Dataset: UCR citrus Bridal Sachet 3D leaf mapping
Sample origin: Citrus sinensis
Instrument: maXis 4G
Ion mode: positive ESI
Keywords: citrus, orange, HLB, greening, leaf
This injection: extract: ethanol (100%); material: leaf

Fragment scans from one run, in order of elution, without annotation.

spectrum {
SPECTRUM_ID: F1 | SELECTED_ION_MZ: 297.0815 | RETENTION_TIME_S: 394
#m/z | intensidad
91.0625 | 8
151.0238 | 5
190.9931 | 7
198.9855 | 5
200.0093 | 5
206.9959 | 5
209.0128 | 20
210.0142 | 7
210.9919 | 7
213.9257 | 4
220.1758 | 5
223.0257 | 20
225.0406 | 53
226.0459 | 8
227.0253 | 10
229.0204 | 6
236.9480 | 5
248.9901 | 8
250.9874 | 9
264.9892 | 6
265.0213 | 8
265.0676 | 6
266.0296 | 4
266.9978 | 79
267.2551 | 7
267.9930 | 15
268.0284 | 5
269.9897 | 5
274.1790 | 6
277.2374 | 7
281.0525 | 66
282.0452 | 11
283.0283 | 100
284.0277 | 19
285.0259 | 22
297.0804 | 20
}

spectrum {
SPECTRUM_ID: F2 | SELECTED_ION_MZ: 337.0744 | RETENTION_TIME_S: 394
#m/z | intensidad
108.9446 | 3
115.0679 | 3
119.0836 | 2
125.0929 | 2
132.9826 | 3
133.0959 | 4
163.1161 | 2
188.0168 | 5
195.0390 | 3
204.1115 | 1
223.0524 | 3
226.0390 | 4
227.0397 | 6
228.0332 | 1
241.0110 | 2
244.9883 | 4
249.1683 | 1
255.1581 | 3
266.9673 | 2
283.0366 | 4
292.9120 | 2
297.0822 | 2
299.0575 | 1
317.0249 | 3
335.2243 | 4
337.0744 | 100
}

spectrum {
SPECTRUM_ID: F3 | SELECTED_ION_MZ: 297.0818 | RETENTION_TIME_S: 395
#m/z | intensidad
151.0063 | 4
193.1326 | 6
194.9941 | 5
207.0290 | 5
208.0314 | 5
209.0279 | 9
209.9497 | 4
221.0148 | 5
223.0307 | 5
225.0416 | 35
227.0495 | 6
228.0175 | 4
229.0052 | 5
232.0095 | 4
249.0037 | 7
251.9927 | 4
265.0171 | 9
266.9977 | 42
267.9980 | 9
269.0056 | 5
281.0497 | 16
282.0444 | 5
283.0306 | 100
284.0302 | 12
285.0076 | 6
287.0096 | 5
297.0820 | 9
}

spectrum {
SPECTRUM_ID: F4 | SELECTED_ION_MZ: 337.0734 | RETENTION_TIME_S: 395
#m/z | intensidad
75.0255 | 7
119.0920 | 4
135.0805 | 6
161.1353 | 3
197.0196 | 6
225.0675 | 5
226.0614 | 4
227.0249 | 2
228.0350 | 7
229.1552 | 3
261.1038 | 4
275.2032 | 4
276.8841 | 2
281.0197 | 3
283.9948 | 4
284.0673 | 3
291.1098 | 4
297.0931 | 3
299.0574 | 3
304.9694 | 5
319.1467 | 3
334.1545 | 3
337.0733 | 100
}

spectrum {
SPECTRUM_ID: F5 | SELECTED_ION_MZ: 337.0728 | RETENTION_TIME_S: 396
#m/z | intensidad
95.0855 | 6
149.0118 | 11
151.0085 | 6
176.9942 | 6
190.9497 | 9
228.0246 | 14
244.0523 | 9
249.9592 | 6
272.1641 | 10
281.0545 | 4
291.1879 | 4
300.0816 | 5
318.0224 | 5
335.2195 | 6
337.0755 | 100
}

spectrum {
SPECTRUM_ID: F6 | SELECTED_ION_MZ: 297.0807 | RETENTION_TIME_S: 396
#m/z | intensidad
91.0576 | 25
119.0003 | 15
137.1354 | 23
157.0826 | 26
190.9849 | 27
195.1341 | 17
207.0282 | 15
209.0300 | 15
215.0767 | 17
219.2050 | 31
222.9495 | 22
225.0211 | 15
225.0463 | 40
226.0401 | 17
227.0386 | 39
231.0003 | 15
242.0266 | 25
248.9886 | 23
249.9877 | 22
252.9437 | 15
265.0068 | 19
266.9954 | 100
273.0392 | 21
273.0795 | 28
277.2153 | 14
281.0552 | 40
282.0662 | 10
283.0257 | 98
284.0299 | 18
292.2068 | 19
295.1897 | 14
}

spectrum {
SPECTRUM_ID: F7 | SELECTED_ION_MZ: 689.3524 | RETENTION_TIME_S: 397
#m/z | intensidad
147.0786 | 4
161.0778 | 4
173.1304 | 4
181.0188 | 4
207.1237 | 4
230.1392 | 6
247.1251 | 4
282.1868 | 4
295.1871 | 4
302.0275 | 4
347.2229 | 4
377.2180 | 4
389.0604 | 4
403.2273 | 4
404.9347 | 4
427.1382 | 4
465.1573 | 4
465.1968 | 15
465.2345 | 10
466.2117 | 9
475.1647 | 5
488.2922 | 4
489.3105 | 11
505.0833 | 5
527.2931 | 6
539.0895 | 7
542.0867 | 4
543.3624 | 7
573.1703 | 6
579.1644 | 4
609.2812 | 6
615.5289 | 4
642.9922 | 5
645.7111 | 5
650.9463 | 3
689.3498 | 100
}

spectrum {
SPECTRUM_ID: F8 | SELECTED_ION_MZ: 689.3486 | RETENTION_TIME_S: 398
#m/z | intensidad
128.0726 | 7
133.1004 | 4
147.1176 | 5
166.0716 | 4
171.1166 | 6
196.0894 | 4
208.1396 | 4
227.0318 | 6
257.1438 | 4
263.0949 | 4
267.1041 | 8
269.8307 | 4
273.0931 | 5
281.1733 | 4
288.1203 | 4
303.2143 | 4
330.1463 | 4
332.2353 | 5
348.0968 | 6
355.0153 | 5
358.1286 | 11
391.2126 | 4
409.2914 | 6
415.1497 | 6
418.1634 | 4
443.2157 | 4
465.2083 | 30
489.1201 | 6
510.0565 | 7
513.0063 | 5
547.8503 | 6
561.3824 | 12
614.6236 | 7
619.7719 | 4
639.9786 | 4
689.3502 | 100
}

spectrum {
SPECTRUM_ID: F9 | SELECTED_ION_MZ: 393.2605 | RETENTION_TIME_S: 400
#m/z | intensidad
161.0848 | 3
199.0240 | 3
200.1576 | 4
238.0820 | 3
245.8887 | 4
253.1899 | 3
289.1865 | 5
299.1079 | 2
319.9222 | 4
322.8884 | 2
333.1560 | 3
337.0060 | 4
373.0417 | 2
379.3044 | 4
390.6890 | 3
391.1664 | 2
391.2047 | 3
391.2574 | 5
393.2592 | 100
}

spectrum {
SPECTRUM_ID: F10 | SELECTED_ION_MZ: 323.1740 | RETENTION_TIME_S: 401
#m/z | intensidad
81.0283 | 10
99.0417 | 9
105.0681 | 15
133.9778 | 7
146.1063 | 7
151.1080 | 4
152.1118 | 9
161.1305 | 100
162.1357 | 6
163.0551 | 12
193.1083 | 7
213.1804 | 6
219.9991 | 6
228.0482 | 7
233.0392 | 10
245.0340 | 6
267.1098 | 26
268.1170 | 10
274.9505 | 7
276.0309 | 10
276.1888 | 11
284.0761 | 4
300.9213 | 10
321.1890 | 12
321.2234 | 8
323.1783 | 93
}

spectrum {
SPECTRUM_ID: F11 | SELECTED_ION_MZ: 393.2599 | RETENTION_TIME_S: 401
#m/z | intensidad
166.0329 | 12
187.1461 | 7
205.0853 | 8
259.0825 | 5
261.1002 | 7
292.9423 | 6
302.9330 | 5
317.0198 | 5
324.3812 | 8
325.9848 | 7
329.1643 | 7
345.1585 | 6
350.8909 | 11
353.0040 | 7
367.9267 | 6
375.1326 | 9
383.1773 | 8
391.0518 | 5
391.1942 | 4
393.2606 | 100
}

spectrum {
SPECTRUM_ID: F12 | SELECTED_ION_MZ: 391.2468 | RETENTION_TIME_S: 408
#m/z | intensidad
101.0928 | 4
115.0345 | 5
133.1062 | 5
149.0231 | 4
164.9209 | 6
171.0611 | 4
173.1178 | 4
187.0127 | 6
189.1207 | 6
211.2085 | 5
216.0186 | 6
221.9339 | 5
227.0317 | 4
241.1769 | 4
253.1744 | 5
269.1263 | 5
285.0751 | 4
285.1038 | 5
288.0631 | 5
289.0643 | 5
297.1760 | 4
300.0647 | 3
302.0674 | 4
313.0315 | 4
318.9182 | 5
321.1748 | 6
328.0992 | 7
331.0852 | 8
355.1941 | 7
359.0829 | 5
362.9601 | 4
373.0342 | 5
375.1175 | 7
389.1246 | 22
389.1917 | 4
391.2441 | 100
}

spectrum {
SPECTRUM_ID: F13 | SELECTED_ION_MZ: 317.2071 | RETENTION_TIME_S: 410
#m/z | intensidad
87.0795 | 4
149.0604 | 4
163.1589 | 8
164.0785 | 3
167.1031 | 4
172.0564 | 4
195.0945 | 4
227.1749 | 4
228.0283 | 6
269.1336 | 8
274.1188 | 7
299.1982 | 16
300.1928 | 7
303.0652 | 5
315.0666 | 6
315.1502 | 4
315.2073 | 4
317.2071 | 100
}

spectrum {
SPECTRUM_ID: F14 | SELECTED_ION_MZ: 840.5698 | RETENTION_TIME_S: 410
#m/z | intensidad
89.0589 | 24
131.0673 | 10
133.0852 | 20
177.1234 | 22
193.1103 | 10
219.1127 | 19
221.1305 | 10
222.8165 | 11
273.1192 | 10
287.0114 | 9
317.0370 | 9
349.1524 | 11
357.9355 | 9
381.0306 | 19
390.1039 | 11
390.9894 | 14
397.2379 | 10
472.9381 | 14
475.1404 | 14
485.2959 | 10
497.3475 | 12
509.2609 | 12
541.3807 | 10
543.1645 | 10
551.3596 | 14
554.9387 | 15
573.0052 | 10
575.8036 | 10
577.3659 | 9
641.2252 | 10
694.9722 | 14
741.2438 | 10
801.4326 | 10
806.3320 | 11
837.4647 | 11
840.5621 | 100
}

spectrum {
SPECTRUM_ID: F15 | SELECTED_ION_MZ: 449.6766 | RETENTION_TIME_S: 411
#m/z | intensidad
76.0394 | 8
82.0639 | 7
84.0475 | 19
85.0533 | 14
113.1341 | 8
130.0483 | 100
131.0497 | 8
143.0450 | 7
208.0628 | 8
211.0862 | 7
230.1290 | 7
237.0822 | 9
253.0985 | 11
261.0999 | 7
282.1024 | 9
296.1043 | 7
305.2687 | 8
360.1636 | 7
379.1672 | 8
388.1504 | 10
393.1447 | 7
402.1475 | 7
409.1454 | 9
409.4124 | 7
411.1739 | 8
412.1591 | 10
412.6601 | 7
419.6627 | 9
441.1672 | 10
442.1772 | 10
445.1977 | 7
449.6716 | 85
}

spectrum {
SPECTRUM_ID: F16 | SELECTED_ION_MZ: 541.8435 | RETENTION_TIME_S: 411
#m/z | intensidad
89.0588 | 51
120.0768 | 16
133.0831 | 81
135.0965 | 15
147.0816 | 15
155.1000 | 15
166.0902 | 19
168.1122 | 19
177.1114 | 100
189.1252 | 12
199.1269 | 20
210.1169 | 24
221.1339 | 17
232.1264 | 15
240.1469 | 12
254.1337 | 21
265.1666 | 17
276.1621 | 26
277.1595 | 16
305.1522 | 19
305.1947 | 12
320.1848 | 14
337.2257 | 16
370.7379 | 17
396.2401 | 12
437.2329 | 15
459.2801 | 21
481.7614 | 13
498.4954 | 30
522.3337 | 13
525.2841 | 38
530.8554 | 17
531.2958 | 15
533.3344 | 21
533.8443 | 25
539.2888 | 17
}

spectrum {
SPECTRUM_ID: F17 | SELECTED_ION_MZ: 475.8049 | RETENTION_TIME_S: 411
#m/z | intensidad
89.0603 | 89
97.0290 | 29
133.0830 | 55
161.1035 | 26
166.0905 | 56
173.0968 | 29
177.1125 | 100
183.1350 | 30
191.1056 | 53
195.1302 | 25
201.0783 | 25
209.1127 | 34
210.1122 | 47
232.1290 | 59
234.1850 | 24
254.1447 | 79
255.0514 | 29
259.2271 | 26
260.2062 | 24
281.1097 | 36
284.1935 | 29
315.1913 | 41
315.2159 | 60
316.2179 | 27
326.2075 | 61
327.2002 | 45
345.7540 | 26
349.1830 | 64
368.6679 | 25
371.2326 | 29
392.1443 | 26
400.7482 | 28
415.2544 | 54
435.6783 | 25
456.3066 | 28
459.2791 | 39
}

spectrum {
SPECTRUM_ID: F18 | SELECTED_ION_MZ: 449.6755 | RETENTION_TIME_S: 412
#m/z | intensidad
76.0440 | 5
84.0440 | 16
85.0466 | 4
130.0489 | 36
131.0493 | 6
142.0314 | 3
177.0351 | 8
230.0924 | 4
243.0400 | 9
252.1036 | 7
257.1188 | 3
266.1317 | 3
268.1122 | 4
278.1289 | 2
282.1014 | 3
289.1186 | 4
312.1130 | 4
373.1441 | 3
385.1561 | 6
412.1589 | 6
417.2111 | 3
418.1679 | 6
433.6622 | 4
440.6752 | 3
441.1628 | 14
441.6598 | 6
445.2243 | 3
446.1888 | 3
449.6761 | 100
}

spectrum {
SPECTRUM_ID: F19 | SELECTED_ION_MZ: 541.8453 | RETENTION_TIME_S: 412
#m/z | intensidad
89.0618 | 86
118.0447 | 15
133.0862 | 100
142.0928 | 13
173.1092 | 13
177.1099 | 53
188.1045 | 20
210.1153 | 47
221.1436 | 31
243.1508 | 23
254.1414 | 26
254.1770 | 15
265.1627 | 27
298.1805 | 14
304.6978 | 13
317.7046 | 29
319.1517 | 13
326.2076 | 15
327.2054 | 13
348.2171 | 19
349.1806 | 15
383.2622 | 13
389.7741 | 13
437.2329 | 22
438.2262 | 15
445.0508 | 14
481.2719 | 34
489.3839 | 13
503.2957 | 13
507.4963 | 17
520.3309 | 17
531.3293 | 13
531.9744 | 14
533.3317 | 41
533.8323 | 17
541.8403 | 33
}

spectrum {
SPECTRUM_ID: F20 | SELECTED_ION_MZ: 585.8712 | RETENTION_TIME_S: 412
#m/z | intensidad
87.0442 | 88
89.0630 | 55
102.0668 | 59
133.0829 | 38
152.1320 | 36
155.0923 | 36
177.1123 | 44
188.1038 | 50
199.1240 | 56
206.9786 | 35
215.1369 | 37
252.1671 | 42
254.1421 | 100
259.2044 | 56
265.1613 | 50
276.1540 | 51
298.1653 | 33
309.1967 | 49
349.1901 | 48
364.7132 | 34
421.2267 | 39
437.2427 | 44
449.6739 | 42
491.1293 | 32
504.3071 | 35
525.2844 | 84
534.3329 | 38
539.3232 | 35
566.8710 | 40
569.3080 | 36
570.3205 | 54
575.3842 | 48
577.3586 | 37
577.8645 | 35
583.3415 | 45
583.3876 | 35
}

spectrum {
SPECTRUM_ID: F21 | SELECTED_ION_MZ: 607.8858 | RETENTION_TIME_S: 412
#m/z | intensidad
89.0600 | 80
131.0699 | 16
133.0852 | 100
134.0858 | 18
146.0927 | 14
166.0842 | 15
177.1104 | 83
179.1191 | 10
188.1022 | 19
210.1145 | 24
219.1337 | 10
221.1398 | 25
243.1462 | 22
254.1413 | 27
265.1634 | 33
269.1856 | 12
274.1785 | 11
283.1743 | 11
295.6950 | 11
304.2041 | 18
307.1635 | 10
393.2092 | 13
432.2795 | 14
459.2191 | 11
478.3445 | 12
503.3086 | 12
525.2894 | 28
564.3652 | 11
574.8884 | 10
591.3571 | 11
596.8798 | 26
599.3689 | 42
599.8694 | 12
605.3978 | 23
605.9067 | 34
607.8888 | 46
}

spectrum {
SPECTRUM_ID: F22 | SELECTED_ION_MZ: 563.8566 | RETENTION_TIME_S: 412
#m/z | intensidad
89.0605 | 78
133.0821 | 61
147.0917 | 26
175.0987 | 15
177.1138 | 100
188.1011 | 30
189.0211 | 13
194.0308 | 14
199.1266 | 14
210.1149 | 24
221.1370 | 24
243.1534 | 18
254.1427 | 26
265.1609 | 43
276.1521 | 20
296.1879 | 19
315.2116 | 13
336.7455 | 13
337.2378 | 19
342.1942 | 14
349.1812 | 22
352.9871 | 13
365.1461 | 13
389.7462 | 14
432.2606 | 14
437.2328 | 17
459.2911 | 15
481.2611 | 21
513.2358 | 14
515.3663 | 13
531.6538 | 17
545.1835 | 14
555.3458 | 33
555.8473 | 62
561.3910 | 20
563.8494 | 43
}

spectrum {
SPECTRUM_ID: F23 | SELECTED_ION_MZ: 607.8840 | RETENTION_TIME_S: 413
#m/z | intensidad
89.0590 | 97
107.0722 | 24
119.0949 | 25
121.0671 | 39
124.0783 | 24
131.0671 | 71
133.0862 | 49
146.0951 | 25
147.0793 | 41
165.0577 | 31
177.1092 | 100
191.1100 | 62
210.1104 | 47
221.1351 | 47
223.0834 | 27
232.1260 | 75
243.1589 | 30
251.1632 | 25
259.0650 | 24
265.1644 | 29
275.1961 | 28
276.1566 | 62
320.1765 | 27
331.1841 | 42
333.2087 | 29
337.2439 | 31
348.2225 | 24
354.2203 | 28
375.1979 | 25
392.1146 | 32
449.6978 | 33
450.6908 | 31
551.3090 | 39
588.8796 | 64
599.3635 | 64
599.8532 | 37
}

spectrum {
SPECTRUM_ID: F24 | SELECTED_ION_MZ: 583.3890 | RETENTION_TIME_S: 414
#m/z | intensidad
133.0847 | 14
147.0788 | 11
147.1144 | 19
175.1099 | 13
175.1313 | 11
181.1307 | 14
191.1070 | 15
217.0823 | 11
221.1344 | 12
232.1331 | 14
263.2398 | 15
273.0567 | 12
276.1508 | 23
298.1636 | 12
310.9260 | 12
323.7388 | 14
327.1992 | 17
346.2493 | 21
366.1468 | 14
374.1025 | 12
448.6762 | 15
470.2555 | 12
477.7006 | 12
495.1016 | 14
527.8058 | 12
531.1373 | 16
543.2897 | 13
564.3564 | 18
567.4014 | 12
575.8819 | 14
577.3654 | 31
577.8675 | 17
581.3185 | 15
581.3716 | 100
581.4343 | 16
581.4651 | 19
}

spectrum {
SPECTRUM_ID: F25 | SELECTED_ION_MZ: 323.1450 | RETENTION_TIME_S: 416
#m/z | intensidad
130.9952 | 9
147.0535 | 12
151.0969 | 13
173.0121 | 10
215.1140 | 11
249.0605 | 6
263.1562 | 18
277.0201 | 8
279.0159 | 10
289.2104 | 11
289.7090 | 7
291.1851 | 9
291.2144 | 14
291.3190 | 8
291.9238 | 5
296.0246 | 9
303.0962 | 8
303.1370 | 7
321.1833 | 13
321.2349 | 12
323.1452 | 100
}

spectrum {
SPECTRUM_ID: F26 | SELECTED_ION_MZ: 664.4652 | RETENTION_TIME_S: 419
#m/z | intensidad
87.0419 | 12
89.0586 | 21
121.0613 | 13
165.0906 | 16
233.1493 | 12
233.1831 | 16
237.1290 | 12
259.2052 | 17
266.1638 | 12
267.1086 | 9
277.2065 | 10
296.0447 | 13
301.1572 | 11
302.0168 | 9
309.1890 | 16
351.0601 | 10
368.9176 | 10
387.1776 | 9
404.7163 | 9
413.0945 | 12
415.1098 | 11
429.1461 | 11
471.3561 | 10
505.3536 | 11
535.2883 | 11
568.9253 | 10
588.6377 | 12
610.3472 | 11
619.0828 | 11
621.1319 | 18
647.4406 | 13
648.4332 | 12
658.3790 | 12
661.2136 | 14
661.4545 | 10
664.4687 | 100
}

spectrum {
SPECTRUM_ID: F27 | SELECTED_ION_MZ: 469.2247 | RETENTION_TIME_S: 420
#m/z | intensidad
133.0918 | 18
144.0727 | 12
189.1110 | 17
214.0728 | 10
220.1296 | 12
223.0310 | 10
229.9969 | 16
236.1482 | 12
277.2173 | 14
281.1632 | 13
285.1039 | 16
299.1131 | 35
303.1089 | 11
304.1886 | 18
308.0063 | 18
322.1187 | 35
323.1096 | 12
331.1165 | 34
341.2426 | 11
355.6591 | 12
359.1974 | 19
388.1880 | 11
388.6801 | 11
400.0833 | 12
403.1866 | 17
410.9527 | 11
434.1657 | 15
455.6749 | 11
459.2753 | 12
459.6635 | 11
460.2195 | 100
460.7114 | 43
461.2209 | 16
466.2452 | 12
467.2138 | 14
469.2197 | 24
}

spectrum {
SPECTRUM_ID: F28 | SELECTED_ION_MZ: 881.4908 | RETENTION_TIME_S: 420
#m/z | intensidad
79.0481 | 19
81.0692 | 19
101.0253 | 15
119.0825 | 24
128.1134 | 13
131.0880 | 19
133.1031 | 12
147.1148 | 36
149.1257 | 16
160.1157 | 13
197.1337 | 17
199.1499 | 12
207.1375 | 16
259.2080 | 53
260.2090 | 15
276.1609 | 14
279.1550 | 17
281.1752 | 17
312.1208 | 13
333.2455 | 33
342.1161 | 19
362.9735 | 15
377.2401 | 16
529.5155 | 13
539.3752 | 100
540.3770 | 16
541.3854 | 44
557.3859 | 90
558.3876 | 67
559.3900 | 16
699.2975 | 14
720.2555 | 13
813.6309 | 13
816.3149 | 12
848.7325 | 15
879.5191 | 21
}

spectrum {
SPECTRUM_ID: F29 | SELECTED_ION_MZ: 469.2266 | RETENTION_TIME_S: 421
#m/z | intensidad
84.0453 | 10
89.0373 | 9
158.9908 | 12
165.0907 | 10
177.0447 | 9
220.0701 | 13
221.1416 | 12
231.0013 | 13
234.0871 | 9
245.8935 | 10
249.0844 | 9
259.2121 | 8
267.1045 | 9
275.1629 | 12
277.7061 | 10
288.9211 | 9
294.1933 | 9
299.1138 | 24
322.0993 | 15
322.1229 | 15
331.1219 | 13
338.8710 | 11
342.1917 | 11
357.6620 | 21
379.2198 | 14
380.0457 | 10
397.9915 | 13
401.3603 | 10
403.6634 | 10
453.3332 | 9
460.2196 | 100
460.7218 | 45
461.2266 | 29
466.6845 | 9
467.2636 | 12
469.2274 | 55
}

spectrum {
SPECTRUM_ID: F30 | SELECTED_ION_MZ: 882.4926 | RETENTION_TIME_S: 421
#m/z | intensidad
85.0250 | 14
95.0822 | 12
119.0816 | 8
121.1051 | 14
143.1090 | 10
147.1415 | 14
149.1181 | 11
159.1135 | 16
161.1360 | 12
189.1258 | 17
215.0953 | 10
254.0450 | 9
259.2069 | 44
260.2090 | 25
279.1576 | 30
281.1750 | 22
297.1705 | 11
297.3207 | 10
301.0762 | 11
333.2449 | 22
476.0026 | 9
508.2939 | 9
539.3754 | 62
540.3694 | 29
541.3828 | 15
557.3823 | 100
558.3087 | 9
558.3851 | 49
599.2308 | 9
611.3705 | 9
665.4041 | 8
765.9604 | 10
794.4403 | 13
879.4995 | 10
880.5225 | 14
880.5825 | 12
}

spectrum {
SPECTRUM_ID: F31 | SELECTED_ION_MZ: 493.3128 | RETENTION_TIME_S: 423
#m/z | intensidad
129.0719 | 6
131.0692 | 7
145.0997 | 9
147.0797 | 8
175.1154 | 10
179.0384 | 9
193.9668 | 9
210.9013 | 8
215.0838 | 10
223.1366 | 7
226.0540 | 8
228.1212 | 8
249.1577 | 6
267.1738 | 13
281.1716 | 21
297.6819 | 10
314.2775 | 8
320.1733 | 7
324.1237 | 12
345.2118 | 8
359.1311 | 10
359.9004 | 8
361.9514 | 10
367.7590 | 9
380.0790 | 11
400.2517 | 7
412.2709 | 7
447.6895 | 11
455.1622 | 15
473.2925 | 12
475.3090 | 16
484.4240 | 12
490.3821 | 9
491.3673 | 9
491.7544 | 9
493.3124 | 100
}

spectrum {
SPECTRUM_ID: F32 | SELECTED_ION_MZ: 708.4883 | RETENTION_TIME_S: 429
#m/z | intensidad
123.0816 | 9
133.0821 | 9
159.0572 | 7
177.1149 | 10
221.1418 | 8
237.0834 | 8
247.0822 | 6
279.9710 | 9
302.1425 | 7
336.8450 | 7
340.0569 | 7
359.2033 | 9
407.2791 | 8
422.2189 | 7
456.8773 | 7
464.3018 | 10
468.0132 | 11
481.9730 | 7
486.8758 | 9
491.1568 | 7
501.8629 | 7
517.7366 | 8
551.6553 | 10
567.5587 | 11
576.1925 | 7
586.8006 | 8
590.8415 | 8
631.4060 | 7
650.9053 | 8
673.4228 | 7
681.9537 | 7
691.4596 | 11
692.4748 | 8
697.8876 | 8
701.0258 | 8
708.4847 | 100
}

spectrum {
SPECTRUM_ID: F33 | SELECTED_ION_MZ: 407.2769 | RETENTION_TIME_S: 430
#m/z | intensidad
93.0698 | 6
124.0834 | 7
148.0648 | 10
149.0138 | 7
155.0469 | 4
156.0089 | 5
190.8926 | 6
249.1418 | 6
254.0822 | 6
279.1190 | 10
285.9008 | 8
288.8914 | 6
323.0002 | 5
337.1618 | 5
345.9490 | 8
382.9814 | 7
395.0247 | 3
399.6943 | 6
401.1830 | 4
404.4567 | 5
405.1425 | 7
405.2553 | 67
407.2757 | 100
}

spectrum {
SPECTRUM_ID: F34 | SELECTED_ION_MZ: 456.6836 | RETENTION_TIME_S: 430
#m/z | intensidad
76.0415 | 11
84.0447 | 18
97.0654 | 10
113.1204 | 9
130.0490 | 66
131.0475 | 12
145.0647 | 16
168.8178 | 15
176.9896 | 10
177.0329 | 19
243.0403 | 10
245.0918 | 11
252.1067 | 14
265.1964 | 9
267.0927 | 13
274.1042 | 10
282.1353 | 13
288.1347 | 16
295.1406 | 11
311.1748 | 12
319.0166 | 9
356.9193 | 13
382.1470 | 17
388.1624 | 22
393.1709 | 9
402.1492 | 12
416.1585 | 10
416.6737 | 14
419.6902 | 10
420.1601 | 18
425.1538 | 9
425.6626 | 15
448.1710 | 21
456.6824 | 100
}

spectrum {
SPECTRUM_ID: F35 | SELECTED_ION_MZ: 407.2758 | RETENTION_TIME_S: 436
#m/z | intensidad
155.0677 | 9
203.1639 | 8
274.9603 | 11
279.1593 | 9
293.1338 | 8
335.1853 | 15
347.0821 | 8
370.1611 | 10
375.1026 | 5
381.9853 | 5
383.1408 | 9
391.4720 | 10
401.9748 | 11
404.0792 | 7
404.6774 | 7
405.2624 | 47
407.2747 | 100
}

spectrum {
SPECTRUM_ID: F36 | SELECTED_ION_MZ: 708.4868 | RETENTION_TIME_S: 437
#m/z | intensidad
79.0554 | 14
87.0433 | 15
89.0580 | 17
133.0851 | 20
136.0755 | 14
147.0821 | 20
149.0994 | 14
165.0868 | 21
177.0883 | 18
177.1095 | 13
188.0610 | 14
221.1373 | 22
233.1913 | 31
235.1963 | 15
247.1443 | 22
250.1471 | 13
322.2361 | 20
323.0613 | 14
342.1658 | 13
388.1950 | 14
427.9996 | 22
437.2137 | 16
452.1630 | 13
538.6895 | 14
543.3746 | 20
556.8272 | 16
568.2199 | 14
582.3521 | 16
583.3377 | 22
616.7175 | 13
622.2437 | 14
656.1650 | 18
689.4981 | 21
691.4545 | 22
705.3219 | 16
708.4954 | 100
}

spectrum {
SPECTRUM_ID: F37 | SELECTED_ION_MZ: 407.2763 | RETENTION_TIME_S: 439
#m/z | intensidad
95.0969 | 9
109.1050 | 10
185.1173 | 8
198.0088 | 8
199.1266 | 12
212.1414 | 11
230.1306 | 12
293.1253 | 8
303.9423 | 9
334.0047 | 9
338.9638 | 8
348.9423 | 5
361.1845 | 7
365.1595 | 4
385.1267 | 15
405.1652 | 6
405.2600 | 100
}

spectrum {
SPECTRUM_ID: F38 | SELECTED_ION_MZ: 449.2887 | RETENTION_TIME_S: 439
#m/z | intensidad
84.0435 | 67
133.0845 | 82
137.0184 | 48
165.1288 | 76
174.0681 | 64
179.0174 | 58
219.0291 | 58
233.1849 | 55
259.9037 | 45
274.9065 | 64
277.2223 | 64
279.1238 | 36
285.0997 | 51
304.1879 | 61
323.9503 | 36
325.1382 | 67
345.1724 | 61
356.9345 | 61
359.1517 | 58
368.1789 | 67
385.2750 | 100
390.2155 | 100
396.9182 | 100
406.9783 | 55
412.7852 | 36
447.2817 | 42
}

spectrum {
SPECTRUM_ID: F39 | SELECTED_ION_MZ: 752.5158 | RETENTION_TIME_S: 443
#m/z | intensidad
83.0864 | 11
87.0443 | 11
89.0576 | 12
107.0540 | 12
121.0656 | 15
133.0855 | 21
135.1194 | 14
139.0639 | 10
163.1086 | 12
175.1162 | 9
183.0343 | 12
193.1160 | 9
202.0700 | 8
219.1204 | 11
232.2075 | 12
233.1853 | 12
247.2083 | 13
303.2275 | 9
305.0711 | 12
305.1682 | 9
321.0682 | 11
322.9072 | 9
365.1248 | 11
380.7710 | 11
393.1028 | 9
536.7797 | 9
546.2029 | 14
549.2190 | 12
555.2783 | 16
566.9922 | 10
606.1101 | 10
634.7034 | 9
704.8726 | 9
733.2542 | 9
735.4995 | 26
752.5233 | 100
}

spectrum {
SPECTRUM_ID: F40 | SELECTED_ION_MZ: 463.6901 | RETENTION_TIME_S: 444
#m/z | intensidad
84.0439 | 40
89.0549 | 8
130.0505 | 82
133.0885 | 9
136.0354 | 9
142.0290 | 7
172.0580 | 8
177.0298 | 47
191.1799 | 10
221.1265 | 7
229.1017 | 8
252.0987 | 14
287.3015 | 8
289.1231 | 7
296.1200 | 16
383.1572 | 14
383.6574 | 7
396.1499 | 7
399.1733 | 11
402.6752 | 9
416.6585 | 11
417.1571 | 13
426.1747 | 24
426.6800 | 20
427.1630 | 9
442.2433 | 9
445.7867 | 7
447.6793 | 12
455.1741 | 19
455.6821 | 11
459.2183 | 12
460.2257 | 15
460.2894 | 8
461.2393 | 14
463.6919 | 100
}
